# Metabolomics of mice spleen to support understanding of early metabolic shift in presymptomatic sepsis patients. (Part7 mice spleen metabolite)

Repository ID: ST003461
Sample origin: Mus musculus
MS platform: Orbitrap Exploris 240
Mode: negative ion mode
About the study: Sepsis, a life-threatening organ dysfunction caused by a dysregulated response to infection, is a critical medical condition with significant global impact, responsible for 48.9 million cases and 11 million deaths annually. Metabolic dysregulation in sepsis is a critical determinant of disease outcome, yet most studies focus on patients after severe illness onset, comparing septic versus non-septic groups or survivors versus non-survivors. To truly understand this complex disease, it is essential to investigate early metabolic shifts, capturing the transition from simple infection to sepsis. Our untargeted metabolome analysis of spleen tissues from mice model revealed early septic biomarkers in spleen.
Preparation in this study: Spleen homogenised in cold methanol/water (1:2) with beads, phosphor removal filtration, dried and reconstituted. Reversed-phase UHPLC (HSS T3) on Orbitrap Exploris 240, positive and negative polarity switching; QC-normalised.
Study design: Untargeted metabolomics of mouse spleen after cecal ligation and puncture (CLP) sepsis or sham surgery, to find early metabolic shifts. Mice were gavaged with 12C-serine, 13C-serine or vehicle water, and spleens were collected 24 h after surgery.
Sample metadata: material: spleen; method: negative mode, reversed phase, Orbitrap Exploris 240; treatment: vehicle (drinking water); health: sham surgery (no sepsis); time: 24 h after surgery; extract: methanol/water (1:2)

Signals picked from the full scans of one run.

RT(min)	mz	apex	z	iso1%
5.75	248.887	7.2e4	-	-
5.75	371.266	7.0e4	-	-
5.75	361.117	5.9e4	-	-
5.76	387.102	1.5e5	-	-
5.76	217.866	1.5e5	-	-
5.76	424.058	1.1e5	-	-
5.76	256.955	1.0e5	-	-
5.76	136.863	9.6e4	-	-
5.76	414.029	8.2e4	-	-
5.76	203.906	5.5e4	-	-
5.76	349.026	5.3e4	-	-
5.78	373.123	1.2e5	-	-
5.78	227.104	1.1e5	-	-
5.78	410.205	8.8e4	-	-
5.78	358.047	8.8e4	-	-
5.78	357.214	8.2e4	-	-
5.78	163.941	6.7e4	-	-
5.78	377.044	6.6e4	-	-
5.78	422.042	5.5e4	-	-
5.78	359.054	5.4e4	-	-
5.79	593.311	2.8e5	2	58
5.79	306.992	2.7e5	-	-
5.79	271.015	2.5e5	-	-
5.79	403.068	2.0e5	-	-
5.79	290.115	1.8e5	-	-
5.79	358.198	1.8e5	-	-
5.79	372.139	1.2e5	-	-
5.79	393.040	1.2e5	-	-
5.79	317.020	1.0e5	-	-
5.79	308.989	9.0e4	-	-
5.79	358.071	8.1e4	-	-
5.79	342.969	7.6e4	-	-
5.79	339.838	6.0e4	-	-
5.79	288.157	5.4e4	-	-
5.80	560.114	4.2e5	-	-
5.80	543.108	3.7e5	-	-
5.80	437.214	3.2e5	-	-
5.80	471.225	3.0e5	-	-
5.80	335.034	2.7e5	-	-
5.80	325.005	2.6e5	-	-
5.80	334.026	2.1e5	-	-
5.80	583.150	1.9e5	-	-
5.80	88.040	1.9e5	-	-
5.80	350.172	1.6e5	-	-
5.80	308.000	1.4e5	-	-
5.80	362.978	1.2e5	-	-
5.80	545.105	1.2e5	-	-
5.80	337.034	1.2e5	-	-
5.80	378.036	1.2e5	-	-
5.80	343.976	1.1e5	-	-
5.80	351.078	1.1e5	-	-
5.80	303.097	1.0e5	-	-
5.80	187.861	1.0e5	-	-
5.80	403.021	9.3e4	-	-
5.80	327.002	8.8e4	-	-
5.80	345.973	8.7e4	-	-
5.80	318.029	7.9e4	-	-
5.80	448.019	6.7e4	-	-
5.80	349.101	6.3e4	-	-
5.80	254.080	5.9e4	-	-
5.80	272.023	5.8e4	-	-
5.81	382.101	3.1e5	-	-
5.81	570.142	2.8e5	-	-
5.81	377.183	2.2e5	1	25
5.81	331.141	1.7e5	-	-
5.81	323.998	1.0e5	-	-
5.81	376.037	8.6e4	-	-
5.81	480.964	8.5e4	-	-
5.81	368.007	7.4e4	-	-
5.81	382.980	5.3e4	-	-
5.82	204.124	4.0e5	-	-
5.82	374.981	2.1e5	-	-
5.82	925.029	1.9e5	2	86
5.82	385.010	1.7e5	1	21
5.82	240.101	1.5e5	-	-
5.82	392.034	1.3e5	-	-
5.82	386.205	1.0e5	-	-
5.82	948.031	8.4e4	-	-
5.82	226.120	7.5e4	-	-
5.82	274.141	7.4e4	-	-
5.82	382.006	7.4e4	-	-
5.82	316.151	5.7e4	-	-
5.82	348.159	5.4e4	-	-
5.83	332.031	4.1e5	1	10
5.83	322.003	2.5e5	-	-
5.83	286.177	2.4e5	-	-
5.83	402.178	1.6e5	1	25
5.83	398.183	1.3e5	1	32
5.83	781.394	8.1e4	-	-
5.84	227.104	2.9e5	-	-
5.84	355.987	2.8e5	-	-
5.84	345.958	1.7e5	-	-
5.84	859.416	1.6e5	-	-
5.84	357.983	9.3e4	-	-
5.85	327.986	4.2e5	-	-
5.85	522.141	4.1e5	-	-
5.85	130.087	2.2e5	-	-
5.85	476.136	1.4e5	-	-
5.85	816.411	1.2e5	2	75
5.85	298.141	1.1e5	-	-
5.85	437.241	9.5e4	-	-
5.85	575.182	8.7e4	-	-
5.85	289.081	8.6e4	-	-
5.85	585.211	7.2e4	-	-
5.85	458.980	5.2e4	-	-
5.85	203.087	5.1e4	-	-
5.86	457.175	4.4e5	-	-
5.86	202.122	3.9e5	-	-
5.86	300.041	3.7e5	-	-
5.86	157.135	3.5e5	-	-
5.86	326.997	3.1e5	-	-
5.86	269.112	3.0e5	-	-
5.86	342.052	2.9e5	1	12
5.86	425.238	2.6e5	-	-
5.86	328.994	2.0e5	-	-
5.86	317.094	2.0e5	-	-
5.86	490.150	2.0e5	-	-
5.86	486.293	1.8e5	1	28
5.86	446.980	1.8e5	-	-
5.86	318.149	1.7e5	-	-
5.86	459.176	1.6e5	-	-
5.86	500.178	1.5e5	-	-
5.86	293.018	1.5e5	-	-
5.86	315.117	1.3e5	-	-
5.86	593.330	1.3e5	2	59
5.86	473.221	1.1e5	-	-
5.86	227.121	1.1e5	-	-
5.86	245.131	1.0e5	-	-
5.86	337.099	1.0e5	-	-
5.86	237.101	9.5e4	-	-
5.86	570.161	9.3e4	-	-
5.86	515.151	8.4e4	-	-
5.86	286.102	7.2e4	-	-
5.86	342.167	6.9e4	-	-
5.86	359.024	6.8e4	-	-
5.86	348.996	6.5e4	-	-
5.86	329.984	6.2e4	-	-
5.86	331.082	6.1e4	-	-
5.87	233.096	3.3e5	-	-
5.87	290.013	1.7e5	-	-
5.87	369.037	1.3e5	-	-
5.87	305.082	9.3e4	-	-
5.87	414.034	7.7e4	-	-
5.87	354.016	7.3e4	-	-
5.87	399.273	6.5e4	-	-
5.87	305.045	5.7e4	-	-
5.87	350.003	5.5e4	-	-
5.88	345.128	4.4e5	-	-
5.88	463.278	4.1e5	-	-
5.88	559.346	2.5e5	1	26
5.88	532.184	1.5e5	-	-
5.88	331.060	1.2e5	-	-
5.88	321.031	1.1e5	-	-
5.88	299.123	8.3e4	-	-
5.88	176.039	7.1e4	-	-
5.90	420.210	3.6e5	1	15
5.90	357.214	2.1e5	-	-
5.90	589.357	1.9e5	-	-
5.90	356.000	1.8e5	-	-
5.90	322.020	1.6e5	-	-
5.90	403.220	1.4e5	-	-
5.90	357.997	1.2e5	-	-
5.90	846.376	1.1e5	-	-
5.90	338.149	9.9e4	-	-
5.90	298.177	6.1e4	-	-
5.91	279.084	4.0e5	-	-
5.91	424.007	9.8e4	-	-
5.91	391.199	8.9e4	-	-
5.91	189.858	6.8e4	-	-
5.91	416.165	6.2e4	-	-
5.92	126.881	2.2e5	-	-
5.92	170.871	2.0e5	-	-
5.92	217.866	1.8e5	-	-
5.92	430.181	1.6e5	-	-
5.92	128.878	1.4e5	-	-
5.92	352.164	1.3e5	-	-
5.92	183.848	1.2e5	-	-
5.92	164.836	1.2e5	-	-
5.92	187.861	1.0e5	-	-
5.92	219.845	9.7e4	-	-
5.92	193.877	8.7e4	-	-
5.92	185.845	8.2e4	-	-
5.92	248.887	7.9e4	-	-
5.92	207.837	7.3e4	-	-
5.92	238.858	7.0e4	-	-
5.92	197.890	6.6e4	-	-
5.92	221.843	6.5e4	-	-
5.92	732.289	6.0e4	-	-
5.92	231.871	5.9e4	-	-
5.92	170.833	5.6e4	-	-
5.92	207.919	5.6e4	-	-
5.92	213.915	5.3e4	-	-
5.93	215.869	3.0e5	-	-
5.93	125.873	2.6e5	-	-
5.93	229.874	1.7e5	-	-
5.93	127.870	1.7e5	-	-
5.93	326.830	1.1e5	-	-
5.93	205.840	8.4e4	-	-
5.93	123.902	6.2e4	-	-
5.94	284.125	3.5e5	-	-
5.94	343.130	2.4e5	1	15
5.94	137.899	1.9e5	-	-
5.94	211.918	1.7e5	-	-
5.94	244.076	1.1e5	-	-
5.94	167.928	8.8e4	-	-
5.94	144.923	6.9e4	-	-
5.94	488.053	6.8e4	-	-
5.94	456.030	6.4e4	-	-
5.95	354.021	3.4e5	-	-
5.95	459.319	3.2e5	-	-
5.95	311.107	3.1e5	1	15
5.95	276.102	2.9e5	-	-
5.95	558.237	2.4e5	-	-
5.95	356.018	2.1e5	-	-
5.95	329.081	1.9e5	-	-
5.95	355.028	1.6e5	-	-
5.95	319.052	1.5e5	-	-
5.95	312.079	1.3e5	-	-
5.95	357.025	1.0e5	-	-
5.95	328.073	8.1e4	-	-
5.95	343.148	7.6e4	-	-
5.95	372.083	6.5e4	-	-
5.95	331.081	5.8e4	-	-
5.95	274.859	5.8e4	-	-
5.95	390.095	5.6e4	-	-
5.95	349.173	5.4e4	-	-
5.96	400.170	2.2e5	1	17
5.96	322.154	1.7e5	-	-
5.96	516.341	1.3e5	-	-
5.96	538.165	1.2e5	-	-
5.96	359.183	8.6e4	-	-
5.96	257.913	7.1e4	-	-
5.96	446.176	6.9e4	-	-
5.96	332.182	6.8e4	-	-
5.96	727.343	6.5e4	1	38
5.96	368.160	6.0e4	-	-
5.96	405.143	5.6e4	-	-
5.96	324.151	5.1e4	-	-
5.97	332.146	3.8e5	1	12
5.97	323.125	1.7e5	-	-
5.97	380.194	1.6e5	-	-
5.97	334.189	1.1e5	-	-
5.97	314.136	8.5e4	-	-
5.97	287.125	8.2e4	-	-
5.97	328.188	6.9e4	-	-
5.97	385.992	5.3e4	-	-
5.98	358.047	3.0e5	-	-
5.98	313.049	2.2e5	-	-
5.98	519.268	1.7e5	-	-
5.98	348.018	1.6e5	-	-
5.98	349.026	1.5e5	-	-
5.98	281.112	1.5e5	-	-
5.98	572.179	1.4e5	-	-
5.98	481.242	1.3e5	-	-
5.98	444.196	1.1e5	1	20
5.98	359.055	1.1e5	-	-
5.98	343.995	1.0e5	-	-
5.98	383.995	9.5e4	-	-
5.98	128.035	6.7e4	-	-
5.98	354.052	6.5e4	-	-
5.98	413.204	6.0e4	-	-
5.98	342.052	5.4e4	-	-
6.00	350.172	8.4e4	-	-
6.00	408.178	7.5e4	-	-
6.00	868.413	7.1e4	-	-
6.01	267.081	2.6e5	-	-
6.01	721.307	1.6e5	1	48
6.01	643.379	1.2e5	-	-
6.01	890.505	5.5e4	-	-
6.02	300.193	4.1e5	1	12
6.02	491.236	3.1e5	-	-
6.02	344.031	2.8e5	-	-
6.02	345.039	2.2e5	-	-
6.02	267.096	1.8e5	-	-
6.02	299.034	1.4e5	-	-
6.02	210.077	1.3e5	-	-
6.02	335.011	1.3e5	-	-
6.02	334.003	1.1e5	-	-
6.02	336.170	8.8e4	-	-
6.02	183.114	8.4e4	-	-
6.02	340.037	7.8e4	-	-
6.02	546.315	7.1e4	-	-
6.02	413.027	6.7e4	-	-
6.02	244.130	5.7e4	-	-
6.02	338.149	5.3e4	-	-
6.02	393.191	5.1e4	-	-
6.03	332.125	4.1e5	1	12
6.03	343.199	2.4e5	-	-
6.03	875.427	2.1e5	-	-
6.03	414.186	2.1e5	1	13
6.03	291.102	1.1e5	-	-
6.03	457.192	1.0e5	-	-
6.03	363.189	5.7e4	-	-
6.03	335.136	5.1e4	-	-
6.04	464.265	3.1e5	-	-
6.04	542.281	2.1e5	-	-
6.04	491.284	1.8e5	-	-
6.04	648.354	1.8e5	2	70
6.04	474.294	1.8e5	-	-
6.04	466.262	1.1e5	-	-
6.04	240.136	1.0e5	-	-
6.04	308.138	9.6e4	-	-
6.04	422.118	7.5e4	-	-
6.04	371.230	6.6e4	-	-
6.04	386.154	5.2e4	-	-
6.05	520.112	2.8e5	-	-
6.05	594.760	2.3e5	2	68
6.05	322.993	2.2e5	-	-
6.05	323.982	1.9e5	-	-
6.05	357.961	1.7e5	-	-
6.05	287.016	1.5e5	-	-
6.05	428.288	1.3e5	-	-
6.05	359.958	1.1e5	-	-
6.05	328.019	1.0e5	-	-
6.05	461.244	8.5e4	1	29
6.05	324.990	6.5e4	-	-
6.05	296.092	6.0e4	-	-
6.05	367.990	5.4e4	-	-
6.06	350.021	4.4e5	-	-
6.06	503.215	4.1e5	-	-
6.06	679.390	4.0e5	1	42
6.06	538.119	2.6e5	1	49
6.06	351.029	2.2e5	-	-
6.06	348.160	1.6e5	-	-
6.06	527.255	1.5e5	-	-
6.06	574.096	1.4e5	-	-
6.06	269.073	1.2e5	-	-
6.06	639.348	1.1e5	-	-
6.06	129.056	1.1e5	-	-
6.06	375.968	1.1e5	-	-
6.06	376.976	7.9e4	-	-
6.06	357.214	7.8e4	-	-
6.06	353.029	7.1e4	-	-
6.06	373.173	6.3e4	-	-
6.06	422.192	5.2e4	-	-
6.07	365.097	3.7e5	-	-
6.07	339.992	2.5e5	-	-
6.07	692.362	1.9e5	2	69
6.07	680.879	1.4e5	-	-
6.07	581.256	1.4e5	1	35
6.07	341.000	1.4e5	-	-
6.07	581.321	1.1e5	1	59
6.07	344.182	1.1e5	-	-
6.07	947.523	9.6e4	2	85
6.07	514.213	9.0e4	-	-
6.07	377.966	7.4e4	-	-
6.07	341.989	7.3e4	-	-
6.07	419.016	7.3e4	-	-
6.07	277.100	6.7e4	-	-
6.07	462.151	6.2e4	-	-
6.07	436.197	5.3e4	-	-
6.08	392.108	2.5e5	-	-
6.08	378.040	1.3e5	-	-
6.08	413.008	1.3e5	-	-
6.08	346.102	9.0e4	1	20
6.08	541.373	8.8e4	-	-
6.08	443.176	8.8e4	-	-
6.08	365.159	7.4e4	-	-
6.08	411.225	5.7e4	-	-
6.08	369.214	5.2e4	-	-
6.09	423.037	2.1e5	-	-
6.09	582.290	1.8e5	-	-
6.09	741.358	1.7e5	1	40
6.09	272.162	1.5e5	-	-
6.09	316.188	1.3e5	-	-
6.09	171.012	1.3e5	-	-
6.09	302.172	1.0e5	-	-
6.09	428.252	5.9e4	-	-
6.09	564.307	5.2e4	-	-
6.11	89.024	3.4e5	-	-
6.11	376.188	2.3e5	-	-
6.11	366.180	2.2e5	-	-
6.11	393.199	2.0e5	-	-
6.11	465.097	1.8e5	-	-
6.11	475.126	1.8e5	-	-
6.11	455.068	1.5e5	-	-
6.11	530.240	8.5e4	2	52
6.11	560.367	8.1e4	-	-
6.11	368.177	8.0e4	-	-
6.11	356.200	7.3e4	-	-
6.11	389.186	5.4e4	-	-
6.12	357.251	3.2e5	-	-
6.12	125.873	1.3e5	-	-
6.12	433.210	1.2e5	-	-
6.12	315.117	1.0e5	-	-
6.12	354.020	6.1e4	-	-
6.13	396.022	3.6e5	-	-
6.13	288.157	2.1e5	-	-
6.13	308.125	1.6e5	-	-
6.13	366.016	1.4e5	-	-
6.13	320.162	1.4e5	-	-
6.13	132.868	1.4e5	-	-
6.14	274.120	3.6e5	-	-
6.14	394.998	2.9e5	-	-
6.14	375.121	2.7e5	-	-
6.14	358.198	2.6e5	-	-
6.14	394.198	1.1e5	-	-
6.14	277.086	7.9e4	-	-
6.14	463.260	6.6e4	-	-
6.14	471.208	6.4e4	-	-
